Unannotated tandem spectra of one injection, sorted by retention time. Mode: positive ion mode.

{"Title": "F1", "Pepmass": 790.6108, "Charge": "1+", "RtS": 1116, "mass": [184.0850, 262.3215, 605.5987, 610.6226, 649.5143, 731.7576, 732.5980], "I": [34, 8, 23, 10, 100, 4, 61]}

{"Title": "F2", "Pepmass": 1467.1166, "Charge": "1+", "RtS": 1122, "mass": [732.5131, 733.5688, 734.5652, 735.5396, 746.6189, 747.5845, 748.5589, 749.5480, 916.6279, 917.6058, 918.6782, 1408.0099], "I": [46, 100, 93, 40, 5, 14, 13, 6, 4, 6, 5, 7]}

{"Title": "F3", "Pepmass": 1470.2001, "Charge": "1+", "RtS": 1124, "mass": [732.5388, 738.5745, 746.5924, 914.9512, 915.6194], "I": [95, 67, 10, 17, 100]}

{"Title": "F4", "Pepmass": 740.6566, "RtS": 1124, "mass": [184.0550, 185.0543, 186.0823, 599.5979, 722.6347], "I": [100, 30, 12, 5, 20]}

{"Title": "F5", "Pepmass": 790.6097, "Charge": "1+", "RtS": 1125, "mass": [184.0537, 605.6501, 649.5143, 732.5670], "I": [53, 10, 20, 100]}

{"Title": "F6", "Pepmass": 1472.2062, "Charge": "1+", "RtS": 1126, "mass": [732.5642, 733.5709, 734.5415, 738.6511, 739.6614, 740.6091, 746.5958, 747.5911, 748.6111, 914.7567, 915.6592, 916.6189, 917.6898], "I": [42, 75, 39, 40, 59, 33, 7, 11, 5, 6, 45, 100, 73]}

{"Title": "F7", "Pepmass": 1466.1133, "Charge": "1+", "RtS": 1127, "mass": [732.4985, 733.5061, 734.4913, 746.5599, 747.5165, 748.5498, 916.6208, 917.5941, 1406.8433], "I": [65, 100, 52, 9, 16, 8, 4, 4, 6]}

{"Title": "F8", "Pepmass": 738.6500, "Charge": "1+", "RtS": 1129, "mass": [184.0386, 185.0421, 721.6546], "I": [100, 15, 16]}

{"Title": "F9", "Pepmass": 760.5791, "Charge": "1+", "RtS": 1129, "mass": [184.0745, 185.0780, 186.0789, 577.5666, 701.5595], "I": [100, 24, 9, 23, 8]}

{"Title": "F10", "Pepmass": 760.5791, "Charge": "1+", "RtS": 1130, "mass": [184.0170, 185.0412, 577.6314, 701.5380], "I": [51, 13, 4, 100]}

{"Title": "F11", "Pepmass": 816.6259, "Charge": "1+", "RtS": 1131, "mass": [631.5898, 675.4331, 757.7552, 758.5453], "I": [13, 7, 11, 100]}

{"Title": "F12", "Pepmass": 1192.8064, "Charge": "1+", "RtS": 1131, "mass": [259.0572, 745.4414, 785.4874, 838.9789, 841.6088, 894.8344, 897.5663, 899.6157, 950.7719, 951.5281, 989.5618, 1006.3534, 1007.4699, 1045.6963, 1061.7802, 1063.3140, 1101.6503, 1117.8422, 1118.7521, 1119.4802, 1120.4082, 1157.7870], "I": [8, 7, 14, 12, 16, 9, 24, 15, 12, 10, 32, 22, 70, 35, 14, 100, 27, 11, 21, 63, 7, 17]}

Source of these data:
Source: Homo sapiens
MS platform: LTQ Orbitrap Velos
Treatment: viral protein NSP9 plasmid
Strain: HEK293T
Material: cells
Time: 48 h
Title: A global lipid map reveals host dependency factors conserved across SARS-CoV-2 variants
